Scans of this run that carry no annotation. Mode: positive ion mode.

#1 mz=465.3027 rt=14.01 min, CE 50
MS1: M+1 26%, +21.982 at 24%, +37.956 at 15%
53.9528	46
61.9044	40
70.0651	100
84.0806	62
86.0602	51
228.1539	44

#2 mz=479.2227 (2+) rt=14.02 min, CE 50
133.1081	7
179.2508	7
219.8806	8
228.3989	59
228.4315	100

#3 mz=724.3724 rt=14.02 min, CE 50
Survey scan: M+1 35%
112.0871	35
169.1093	32
244.1300	23
262.7385	14
413.0034	14
511.2493	24
707.3461	30
724.3726	100

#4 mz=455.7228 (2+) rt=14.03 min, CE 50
110.9168	44
141.4442	52
146.1132	47
157.2332	51
228.3836	100
228.3971	80
228.4358	87
228.4529	83
230.0567	45
436.1617	58

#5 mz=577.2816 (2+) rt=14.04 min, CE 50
129.1018	34
130.0861	19
147.1131	20
150.3679	6
173.1286	21
228.4236	100
262.1401	22
322.8911	6
377.1688	26
487.2749	7
577.2810	9
707.3372	7
976.3741	9
1094.4517	8

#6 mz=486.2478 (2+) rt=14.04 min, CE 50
102.3911	7
129.1023	15
173.0557	11
228.3999	72
228.4323	100
239.9177	8
261.2215	8
359.7451	8
446.2413	8
505.5068	8

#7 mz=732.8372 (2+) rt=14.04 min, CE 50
151.3758	31
155.4477	28
189.3402	24
228.4000	65
228.4319	100
229.0294	25
355.4347	32
997.8926	28
1086.5018	36

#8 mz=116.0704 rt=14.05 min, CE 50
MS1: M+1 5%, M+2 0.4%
70.0650	100
116.0705	21

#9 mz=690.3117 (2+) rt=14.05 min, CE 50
143.0820	35
144.4780	17
187.1074	79
222.7898	17
228.4090	100
228.4393	36
244.1305	22
268.1320	18
282.6002	18
344.4747	17
357.1766	18
448.2035	31
454.2298	29
628.2653	23
702.9308	19
798.3480	30
933.0665	18

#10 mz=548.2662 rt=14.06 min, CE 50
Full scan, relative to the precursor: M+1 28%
70.0651	53
84.0810	100
115.0440	30
133.8824	36
155.0488	34
183.7834	31
183.9642	38
235.1743	32
482.9505	33

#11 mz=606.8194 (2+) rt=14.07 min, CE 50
129.1019	8
140.7676	6
143.0812	9
171.0766	12
180.5962	9
228.4117	100
228.4442	11
290.5892	8
393.7395	7
442.0390	7
477.8724	7
566.3348	7
712.3486	8
797.4316	10

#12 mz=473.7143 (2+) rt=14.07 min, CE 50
138.1059	14
148.7731	19
228.4098	100

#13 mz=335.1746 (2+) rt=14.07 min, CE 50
84.0441	30
96.8793	26
114.9008	25
115.0861	32
163.6181	20
197.0240	24
228.4079	100
335.1756	31
561.4896	25
660.5675	26

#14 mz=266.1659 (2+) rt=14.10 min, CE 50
68.7312	14
70.0651	49
84.0806	98
94.4227	14
98.5598	15
110.0713	86
129.1026	25
150.7736	13
228.4102	100
249.1348	14
278.0301	14
329.8810	17
426.0924	13

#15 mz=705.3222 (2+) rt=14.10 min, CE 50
228.3496	31
228.3855	76
228.4044	100
228.4601	57
228.5097	22
245.3308	28
351.7780	23
422.4137	23
428.2215	23
925.9245	24
1267.7129	24

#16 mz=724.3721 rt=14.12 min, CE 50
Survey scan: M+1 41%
86.0602	22
112.0871	58
127.0864	33
155.0822	21
169.1086	37
190.1910	16
209.7749	15
244.1290	20
360.9438	15
707.3445	34
724.3719	100

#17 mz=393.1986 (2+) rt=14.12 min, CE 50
84.0806	100
86.0599	47
107.8468	9
114.5893	9
125.0708	10
129.1023	35
130.0867	15
147.1140	11
153.0659	17
195.0778	24
228.4212	15
283.3077	9
398.1764	19
568.2466	18
611.2932	14

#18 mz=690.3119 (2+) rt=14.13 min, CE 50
168.1305	40
187.1076	47
228.4064	100
228.4351	83
231.3138	50
320.8037	50
759.5049	53
1029.5377	54

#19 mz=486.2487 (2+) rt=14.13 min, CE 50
108.9711	13
129.1020	30
145.0609	18
173.0558	18
228.4172	100
274.2194	14
287.1929	12
331.2089	20
632.3445	14

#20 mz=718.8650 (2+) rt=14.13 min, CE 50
171.0775	12
187.1090	15
228.4074	100
228.4401	30
244.1282	8
247.3612	7
625.3051	9
683.3495	8
718.8641	60
1249.5950	8

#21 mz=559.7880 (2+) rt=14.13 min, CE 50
185.9565	37
228.4080	100
228.4339	44
252.6504	29
386.9351	32
559.7908	51
914.1198	36

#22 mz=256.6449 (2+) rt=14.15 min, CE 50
67.0541	6
70.0649	6
75.8333	6
83.0604	10
84.0806	100
86.0965	10
88.0395	6
88.1248	5
98.0601	12
98.0962	27
110.0713	95
116.1827	4
129.1023	19
130.0866	9
139.0877	6
178.1344	12
218.2058	6
223.1574	11
228.4068	42
228.4388	11
262.1394	8
397.6612	5

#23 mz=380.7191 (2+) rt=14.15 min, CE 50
84.0807	100
86.0965	13
125.2732	11
127.6750	8
129.1026	12
154.6008	8
159.5112	10
228.4057	18
228.4578	11
255.8063	11
568.1897	10

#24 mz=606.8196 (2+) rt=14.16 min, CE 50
129.1023	24
131.6388	21
143.0813	28
147.1120	21
161.4266	17
171.0764	27
175.6708	18
228.4183	100
527.7697	21
575.2375	22
668.2850	21
797.4244	40
825.4150	24

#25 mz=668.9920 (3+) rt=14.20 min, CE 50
165.2277	12
192.4884	11
211.9212	10
228.4010	92
228.4332	100
231.6642	12
295.2225	10
530.1578	12
624.3009	13
647.6636	21
647.9958	23

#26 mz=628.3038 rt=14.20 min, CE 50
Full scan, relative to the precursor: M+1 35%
70.0650	100
86.0601	14
112.0866	15
267.7366	12
628.3051	25

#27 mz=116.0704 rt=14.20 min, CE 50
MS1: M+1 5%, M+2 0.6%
70.0650	100
116.0705	22

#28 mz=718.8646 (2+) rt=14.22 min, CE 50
153.2728	5
171.0765	17
187.1070	25
228.4152	17
357.1788	7
439.2041	5
625.3010	18
683.3514	7
718.8657	100
1028.4799	6
1035.5485	6
1063.5261	10
1249.5950	8

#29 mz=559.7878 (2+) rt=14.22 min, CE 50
120.0809	13
147.0763	11
228.4089	100
228.4397	23
331.8413	10
394.0026	10
467.0318	9
478.1576	9
486.0754	9

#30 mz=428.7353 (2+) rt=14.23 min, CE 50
98.1357	38
129.1023	100
140.7640	43
201.8128	43
228.4070	94
228.4360	61
364.7072	48
395.7820	41

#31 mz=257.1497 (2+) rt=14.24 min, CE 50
70.0651	25
84.0807	61
89.8710	5
98.0598	34
98.0964	100
110.0714	26
117.3378	5
129.1016	11
139.0867	19
223.1432	27
228.4035	14
228.4344	14
240.1708	7
351.3691	6

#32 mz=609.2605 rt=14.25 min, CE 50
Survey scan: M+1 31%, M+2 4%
84.0806	81
121.5641	20
130.0862	36
159.8039	19
228.3940	19
228.4166	100

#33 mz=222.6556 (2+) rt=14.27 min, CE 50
60.0556	20
63.6233	5
70.0650	100
82.0648	24
86.0964	18
89.0976	21
92.0492	7
112.0875	6
120.0817	7
142.4335	5
147.5865	5
147.7850	5
150.0915	12
158.0911	5
162.0908	14
170.6331	5
175.1192	14
178.0861	8
196.0965	7
206.0815	13
228.4148	19
429.0031	5

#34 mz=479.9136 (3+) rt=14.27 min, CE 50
167.2592	23
228.3612	26
228.4176	100
322.5077	19
574.3478	22
839.8409	21
1405.4404	22

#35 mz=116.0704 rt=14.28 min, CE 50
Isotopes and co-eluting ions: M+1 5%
70.0650	100
116.0704	22

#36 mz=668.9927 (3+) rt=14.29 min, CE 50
152.0813	15
154.1910	11
169.0889	13
169.1077	12
182.1020	10
187.1071	20
228.4173	100
641.9834	14
647.6613	85
647.9954	73
648.3371	18
668.9920	28
770.3814	16
995.3988	14
1581.7710	15

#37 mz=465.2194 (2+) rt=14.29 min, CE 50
138.5152	20
143.0814	28
171.0760	24
228.4173	100
228.4625	17

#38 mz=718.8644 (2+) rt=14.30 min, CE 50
155.0811	5
164.2103	5
171.0765	19
187.1078	21
189.2052	5
216.8376	4
228.4059	26
228.4366	9
277.7191	4
357.1773	9
474.6148	4
504.3954	5
625.2980	11
683.3478	10
718.8631	100
1035.5286	7
1063.5402	11
1249.5789	7

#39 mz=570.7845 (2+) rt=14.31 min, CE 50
127.0871	34
129.1029	98
145.6715	16
152.9474	16
158.3880	15
194.1297	19
198.7059	18
228.4070	100
257.9513	23
597.3268	33
1102.0061	19

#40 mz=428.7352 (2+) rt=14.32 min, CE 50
106.7048	10
115.0876	12
129.1025	25
158.0247	10
228.4180	100
364.7035	12
446.2375	12
447.6465	10
557.7198	11
631.3609	12
683.3336	11

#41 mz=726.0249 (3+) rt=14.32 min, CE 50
151.4542	14
171.0774	23
228.4175	100
229.5996	15
245.9436	15
272.8821	14
427.0295	16
2117.0801	16

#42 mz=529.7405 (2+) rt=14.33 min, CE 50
129.1027	18
175.8940	13
203.1036	14
207.8439	12
217.8612	15
228.4097	100
228.4405	17
334.7740	14
358.1915	13
441.2834	13
604.2648	13
607.0217	12

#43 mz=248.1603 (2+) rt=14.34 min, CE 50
56.0494	8
70.0652	7
74.0600	29
84.0806	100
110.0712	3
129.1021	25
130.0862	25
147.1124	16
228.4163	11
248.1603	6

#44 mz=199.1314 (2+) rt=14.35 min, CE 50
51.4419	5
56.0495	8
60.0446	7
70.0286	66
70.0651	7
84.0443	45
84.0497	7
84.0806	100
86.0966	20
110.0711	63
115.6092	5
116.0341	91
156.0763	47
228.4255	32
273.7452	5
282.6565	5
289.4743	5
352.9503	6
360.7914	5

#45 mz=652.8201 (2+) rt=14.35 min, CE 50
139.1614	20
158.8080	23
187.0713	21
228.4048	85
228.4360	44
246.5168	23
348.9727	27
360.2708	24
652.8193	100
758.3745	33

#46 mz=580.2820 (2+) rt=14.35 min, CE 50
156.1044	15
193.0236	14
228.3597	19
228.4180	100
228.4648	24
291.0220	15

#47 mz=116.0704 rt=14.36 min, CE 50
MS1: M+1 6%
70.0650	100
116.0705	21

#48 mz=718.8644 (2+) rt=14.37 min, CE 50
171.0763	26
187.1075	21
228.4167	46
357.1791	16
625.2988	11
683.3467	16
718.8684	100
1063.5255	12

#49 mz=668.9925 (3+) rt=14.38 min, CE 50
171.0766	13
187.1075	37
228.4102	78
412.3500	12
602.6467	13
647.6633	82
647.9945	100
648.3264	27
770.4045	15
771.8788	12
869.4008	14

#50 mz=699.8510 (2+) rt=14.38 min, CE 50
171.0762	12
228.4174	100
250.6335	7
341.7435	6
388.2200	14
462.9999	7
540.9704	7
699.8489	12
751.0203	8
983.4929	9

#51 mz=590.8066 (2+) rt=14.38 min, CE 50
180.1126	15
228.4076	100
228.4388	37
635.5817	15

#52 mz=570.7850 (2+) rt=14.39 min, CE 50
127.0866	24
128.0843	12
129.1023	100
164.4243	15
173.0551	23
209.8471	15
228.4172	78
527.1025	13
537.4062	13
597.3322	16
769.3851	40
1018.3187	18
1132.0977	17

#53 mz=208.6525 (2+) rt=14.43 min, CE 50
50.2945	6
52.2217	7
60.0557	8
69.0696	8
70.0650	100
84.0443	12
84.0806	92
86.0964	18
112.0873	15
119.4336	8
129.1023	13
130.0863	12
157.1083	13
181.9019	7
228.4117	19
242.1968	9
256.1612	9

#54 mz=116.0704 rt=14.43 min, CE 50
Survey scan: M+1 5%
70.0650	100
116.0705	23

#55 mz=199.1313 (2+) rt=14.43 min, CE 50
56.0494	7
67.0542	4
70.0286	13
84.0444	7
84.0806	100
86.0963	9
95.0606	4
110.0711	49
116.0341	22
156.0767	44
228.4040	5
269.1612	3

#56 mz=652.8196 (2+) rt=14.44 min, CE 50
223.7570	26
228.4121	99
652.8203	100
962.4722	27

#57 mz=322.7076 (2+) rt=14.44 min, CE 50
70.0652	12
72.0808	9
77.6775	4
84.0443	5
84.0807	100
86.0962	17
102.0544	5
102.4045	4
110.0610	4
116.0711	5
129.1024	4
133.4828	3
158.0944	4
175.1180	6
201.1242	5
228.4104	34
425.3574	4
516.3153	6

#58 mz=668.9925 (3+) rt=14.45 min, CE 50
150.4342	10
155.0825	17
171.0763	14
187.1066	26
228.4083	100
228.4395	23
312.1354	11
600.6286	10
647.6638	85
647.9933	51
648.3320	31
669.0012	11
706.7966	10
845.7123	11

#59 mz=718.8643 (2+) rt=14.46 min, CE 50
205.5653	19
228.4270	100
234.9656	18
310.9496	23
502.9773	20
718.8651	76
865.4166	20
1102.9570	21
1240.6981	21

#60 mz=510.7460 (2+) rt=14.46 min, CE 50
228.4232	100
377.8875	7
402.2155	7
449.7320	7
510.7494	10

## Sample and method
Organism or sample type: Escherichia coli
Acquired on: Thermo Orbitrap Exploris 240
Material: culture supernatant
Time: 0 h
Strain: clinical isolate
Treatment: untreated growth control
Dataset: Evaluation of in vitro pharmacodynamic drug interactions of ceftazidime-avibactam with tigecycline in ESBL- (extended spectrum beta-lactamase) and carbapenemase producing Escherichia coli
